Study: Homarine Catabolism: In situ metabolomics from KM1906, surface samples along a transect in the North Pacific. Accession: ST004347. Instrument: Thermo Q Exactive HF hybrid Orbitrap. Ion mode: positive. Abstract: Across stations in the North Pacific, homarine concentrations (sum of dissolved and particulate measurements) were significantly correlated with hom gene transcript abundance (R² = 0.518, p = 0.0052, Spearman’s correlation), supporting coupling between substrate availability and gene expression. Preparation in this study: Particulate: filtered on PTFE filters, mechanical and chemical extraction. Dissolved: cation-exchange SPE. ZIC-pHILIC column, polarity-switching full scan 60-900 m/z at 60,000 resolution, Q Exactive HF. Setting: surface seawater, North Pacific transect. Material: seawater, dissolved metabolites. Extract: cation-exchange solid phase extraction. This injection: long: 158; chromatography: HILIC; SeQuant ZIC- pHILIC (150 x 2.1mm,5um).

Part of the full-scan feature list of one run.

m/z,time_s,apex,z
96.045,7,6.8e4,-
156.102,7,5.5e4,-
128.107,7,5.2e4,-
122.060,7,4.8e4,-
144.928,7,4.4e4,-
186.149,7,3.9e4,-
101.108,7,3.4e4,-
150.091,7,3.3e4,-
158.094,8,5.6e4,-
66.035,8,2.5e4,-
141.113,9,5.9e4,-
108.045,9,2.1e4,-
408.146,10,7.0e4,-
436.177,10,3.4e4,-
196.080,10,2.3e4,-
286.212,11,3.6e4,-
153.127,11,2.2e4,-
708.512,12,4.9e4,-
112.089,12,2.3e4,-
136.112,13,3.4e4,-
388.212,13,3.0e4,-
73.040,13,2.6e4,-
208.169,13,1.6e4,-
289.248,13,2.6e4,-
109.065,13,1.8e4,-
180.982,13,1.7e4,-
358.234,14,2.6e4,-
173.117,14,2.4e4,-
149.014,15,2.0e4,-
416.373,15,1.9e4,-
208.935,16,2.5e4,-
213.093,16,1.8e4,-
144.077,16,1.5e4,-
246.243,16,1.5e4,-
436.342,17,4.7e4,-
83.086,17,2.0e4,-
381.384,18,1.9e4,-
312.229,19,4.8e4,-
709.515,19,2.4e4,-
156.991,19,2.1e4,-
399.395,19,1.7e4,-
97.992,19,1.5e4,-
230.065,20,1.9e4,-
262.144,20,1.6e4,-
65.027,20,1.5e4,-
302.305,20,1.5e4,-
166.050,21,1.9e4,-
104.037,21,1.8e4,-
497.970,21,1.6e4,-
256.059,22,2.3e4,-
180.102,24,1.7e4,-
475.298,25,1.9e4,-
105.045,27,3.7e4,-
106.065,27,3.1e4,-
134.096,27,3.0e4,-
199.049,27,2.6e4,-
71.050,27,2.4e4,-
232.114,27,1.9e4,-
126.066,27,1.7e4,-
96.045,27,6.6e4,-
120.056,27,6.0e4,-
96.056,27,6.0e4,-
216.094,27,5.9e4,-
69.045,27,4.9e4,-
148.112,27,4.8e4,-
107.061,27,4.3e4,-
179.064,27,3.4e4,-
536.166,27,3.4e4,-
123.055,27,3.2e4,-
140.143,27,3.2e4,-
339.088,27,2.9e4,-
227.363,27,2.6e4,-
184.038,27,2.6e4,-
160.023,27,2.3e4,-
113.071,27,2.2e4,-
234.133,27,2.1e4,-
105.070,27,2.0e4,-
126.091,27,1.9e4,-
227.212,27,1.7e4,-
153.077,27,1.6e4,-
251.223,27,1.6e4,-
142.996,27,1.6e4,-
216.067,27,1.4e4,-
144.081,28,4.0e4,-
112.051,28,3.4e4,-
186.185,28,2.9e4,-
159.022,28,2.9e4,-
117.102,28,2.9e4,-
324.217,28,2.9e4,-
113.046,28,2.6e4,-
191.111,28,2.4e4,-
191.128,28,2.4e4,-
141.983,28,2.2e4,-
306.181,28,2.1e4,-
83.086,28,1.8e4,-
157.170,28,1.8e4,-
88.022,28,1.8e4,-
401.887,28,1.5e4,-
310.061,28,1.5e4,-
445.165,28,1.5e4,-
140.011,28,1.5e4,-
170.118,28,1.5e4,-
158.093,29,3.3e4,-
314.148,29,2.6e4,-
356.279,29,2.3e4,-
182.027,29,2.1e4,-
188.128,29,1.8e4,-
139.075,29,1.8e4,-
251.985,29,1.7e4,-
136.062,29,1.7e4,-
182.118,29,1.6e4,-
342.108,30,5.8e4,-
111.056,30,4.9e4,-
382.130,30,3.3e4,-
108.045,30,3.1e4,-
212.033,30,3.0e4,-
382.082,30,2.6e4,-
120.081,30,2.2e4,-
316.284,30,2.1e4,-
198.149,30,1.6e4,-
209.154,31,1.7e4,-
318.028,32,2.9e4,-
338.056,32,2.7e4,-
72.045,32,2.2e4,-
196.080,33,2.0e4,-
111.044,33,1.6e4,-
97.992,33,1.5e4,-
358.201,34,5.6e4,-
288.113,34,4.4e4,-
164.107,34,2.3e4,-
334.310,34,1.9e4,-
105.070,34,1.8e4,-
213.077,34,1.6e4,-
139.050,34,1.5e4,-
131.162,34,1.5e4,-
226.211,35,2.3e4,-
112.112,35,1.9e4,-
156.102,35,1.6e4,-
84.058,36,3.0e4,-
218.211,36,1.8e4,-
169.086,36,1.7e4,-
474.894,37,2.9e4,-
158.097,37,2.9e4,-
153.102,37,2.1e4,-
227.359,37,2.0e4,-
552.871,37,1.5e4,-
189.148,38,1.6e4,-
142.142,38,1.5e4,-
239.149,38,1.4e4,-
416.373,38,1.9e4,-
78.956,38,1.8e4,-
166.050,38,1.5e4,-
197.154,38,1.5e4,-
382.877,38,1.5e4,-
165.139,40,2.2e4,-
180.982,40,1.7e4,-
230.065,40,1.6e4,-
145.170,40,1.6e4,-
275.277,40,1.4e4,-
89.035,41,1.5e4,-
183.030,42,2.0e4,-
258.279,43,1.5e4,-
136.062,43,1.5e4,-
537.166,43,1.5e4,-
195.088,44,3.8e4,-
168.946,44,2.2e4,-
104.037,44,1.8e4,-
180.102,44,1.7e4,-
199.144,44,1.6e4,-
438.379,45,2.3e4,-
193.134,45,2.2e4,-
478.865,45,2.1e4,-
200.968,45,1.8e4,-
138.091,45,1.7e4,-
83.086,45,1.6e4,-
371.327,45,1.6e4,-
249.185,45,1.4e4,-
114.105,46,3.2e4,-
246.243,46,1.8e4,-
117.066,47,1.7e4,-
153.077,47,1.5e4,-
329.280,48,3.2e4,-
227.352,50,1.9e4,-
437.346,50,1.7e4,-
166.117,50,1.4e4,-
355.368,51,2.1e4,-
334.310,51,1.7e4,-
131.162,51,1.6e4,-
304.175,51,1.5e4,-
340.348,51,1.5e4,-
288.253,51,1.9e4,-
98.060,51,1.7e4,-
275.175,51,1.5e4,-
210.028,51,1.5e4,-
227.201,52,1.9e4,-
306.181,52,1.5e4,-
235.080,53,2.5e4,-
138.066,54,2.3e4,-
213.064,54,1.6e4,-
172.144,54,1.5e4,-
240.918,55,1.5e4,-
208.181,55,1.5e4,-
141.113,56,7.7e4,-
193.095,56,1.8e4,-
105.045,57,3.7e4,-
497.969,57,1.9e4,-
227.347,57,1.7e4,-
302.305,57,1.7e4,-
319.055,57,1.6e4,-
239.128,57,1.6e4,-
122.071,58,1.6e4,-
432.238,59,1.5e4,-
343.154,60,1.6e4,-
60.058,60,1.5e4,-
330.264,60,1.4e4,-
230.916,61,1.6e4,-
88.022,61,1.4e4,-
259.169,63,1.7e4,-
124.112,63,1.6e4,-
157.097,63,1.5e4,-
243.055,64,3.7e4,-
360.180,64,2.0e4,-
216.066,65,1.8e4,-
154.086,65,1.8e4,-
182.117,65,1.7e4,-
394.352,65,1.6e4,-
194.997,65,1.5e4,-
181.014,67,2.1e4,-
382.877,67,1.7e4,-
168.123,67,1.7e4,-
72.045,67,1.5e4,-
135.117,67,1.5e4,-
172.097,67,1.4e4,-
141.113,68,7.4e4,-
262.144,68,2.0e4,-
117.139,68,1.9e4,-
213.185,68,1.6e4,-
120.056,69,4.5e4,-
110.072,69,3.4e4,-
353.936,69,2.6e4,-
278.903,69,2.5e4,-
318.300,69,1.9e4,-
97.051,69,1.8e4,-
136.062,69,1.7e4,-
391.961,69,1.7e4,-
139.050,69,1.6e4,-
240.170,69,1.5e4,-
533.280,69,1.5e4,-
96.056,70,4.5e4,-
106.065,70,2.5e4,-
111.067,70,2.4e4,-
137.057,70,2.1e4,-
70.041,70,1.9e4,-
438.379,70,1.8e4,-
537.167,70,1.5e4,-
113.046,71,1.9e4,-
101.116,71,1.9e4,-
166.975,71,1.8e4,-
182.027,72,2.0e4,-
157.097,72,1.5e4,-
218.936,72,1.4e4,-
141.113,73,6.7e4,-
189.148,73,1.7e4,-
258.279,73,1.6e4,-
197.154,73,1.5e4,-
140.082,73,1.4e4,-
234.918,74,2.0e4,-
420.332,74,1.4e4,-
71.050,75,2.1e4,-
116.053,75,2.0e4,-
192.138,75,1.5e4,-
425.267,75,1.5e4,-
127.112,76,2.2e4,-
191.128,76,2.0e4,-
183.102,76,1.8e4,-
193.095,76,1.7e4,-
183.168,76,1.7e4,-
216.067,76,1.5e4,-
187.180,76,1.5e4,-
73.040,77,2.8e4,-
227.341,77,2.0e4,-
134.096,77,1.9e4,-
180.982,77,1.7e4,-
275.277,77,1.6e4,-
382.082,77,1.4e4,-
164.107,78,1.5e4,-
195.138,79,1.6e4,-
391.960,80,1.8e4,-
188.128,80,1.7e4,-
399.891,81,1.9e4,-
122.071,81,1.5e4,-
208.169,82,2.0e4,-
397.166,82,1.8e4,-
214.984,82,1.6e4,-
552.871,83,1.9e4,-
262.238,83,1.8e4,-
113.079,83,1.7e4,-
154.123,83,1.5e4,-
230.065,83,1.5e4,-
104.107,83,1.5e4,-
256.165,84,2.2e4,-
312.040,84,2.5e4,-
383.114,84,1.8e4,-
124.112,84,1.5e4,-
335.011,85,7.2e4,-
166.050,85,1.9e4,-
371.327,85,1.5e4,-
399.394,85,1.5e4,-
554.176,86,6.1e4,1
628.195,86,5.3e4,1
480.157,86,4.5e4,1
702.213,86,3.7e4,1
223.063,86,3.7e4,-
371.101,86,2.5e4,-
391.073,86,2.4e4,-
776.232,86,2.1e4,-
384.146,86,1.9e4,-
259.169,86,1.6e4,-
153.077,86,1.5e4,-
389.112,87,3.5e4,-
187.126,87,3.0e4,-
463.131,87,2.3e4,-
464.374,87,2.0e4,-
180.982,87,1.7e4,-
297.082,88,2.2e4,-
406.138,88,1.6e4,-
684.203,88,1.6e4,-
131.162,89,1.8e4,-
610.184,90,2.1e4,-
126.074,90,1.9e4,-
213.093,90,1.5e4,-
249.185,91,2.0e4,-
246.243,91,1.5e4,-
473.265,92,2.9e4,-
488.301,92,2.1e4,-
307.097,92,1.7e4,-
420.332,92,1.6e4,-
288.253,93,1.7e4,-
330.264,93,1.5e4,-
319.055,93,1.5e4,-
292.223,94,3.4e4,-
308.207,94,1.9e4,-
322.186,94,1.9e4,-
150.091,94,1.6e4,-
294.952,95,6.2e4,-
328.223,95,3.0e4,-
205.144,95,2.8e4,-
310.222,95,2.1e4,-
328.191,95,2.1e4,-
228.149,95,2.0e4,-
318.300,95,1.8e4,-
404.207,95,1.7e4,-
208.181,95,1.7e4,-
283.165,95,1.7e4,-
320.128,95,1.6e4,-
142.996,95,1.4e4,-
335.978,96,3.0e4,-
185.154,96,2.9e4,-
222.170,96,2.7e4,-
280.175,96,2.4e4,-
279.180,96,2.3e4,-
227.102,96,2.1e4,-
283.133,96,1.6e4,-
261.143,97,6.2e4,-
316.188,97,3.8e4,-
250.165,97,3.2e4,-
296.207,97,3.1e4,-
239.164,97,2.4e4,-
469.939,97,1.8e4,-
241.180,97,1.6e4,-
199.133,98,3.9e4,-
213.148,98,3.5e4,-
287.179,98,3.3e4,-
155.047,98,2.8e4,-
258.206,98,2.6e4,-
211.169,98,2.6e4,-
272.185,99,5.5e4,-
272.143,99,3.1e4,-
254.139,99,1.8e4,-
195.138,99,6.3e4,-
255.159,99,6.2e4,-
238.165,99,5.9e4,-
290.269,99,5.5e4,-
157.122,99,4.8e4,-
140.011,99,3.8e4,-
172.170,99,3.7e4,-
258.170,99,3.3e4,-
244.154,99,3.2e4,-
255.102,99,3.2e4,-
223.133,99,3.2e4,-
193.122,99,3.0e4,-
286.201,99,3.0e4,-
300.159,99,2.8e4,-
314.233,99,2.5e4,-
209.013,99,2.5e4,-
274.165,99,2.1e4,-
304.212,99,1.8e4,-
99.081,99,1.8e4,-
250.051,100,6.6e4,-
111.081,100,6.2e4,-
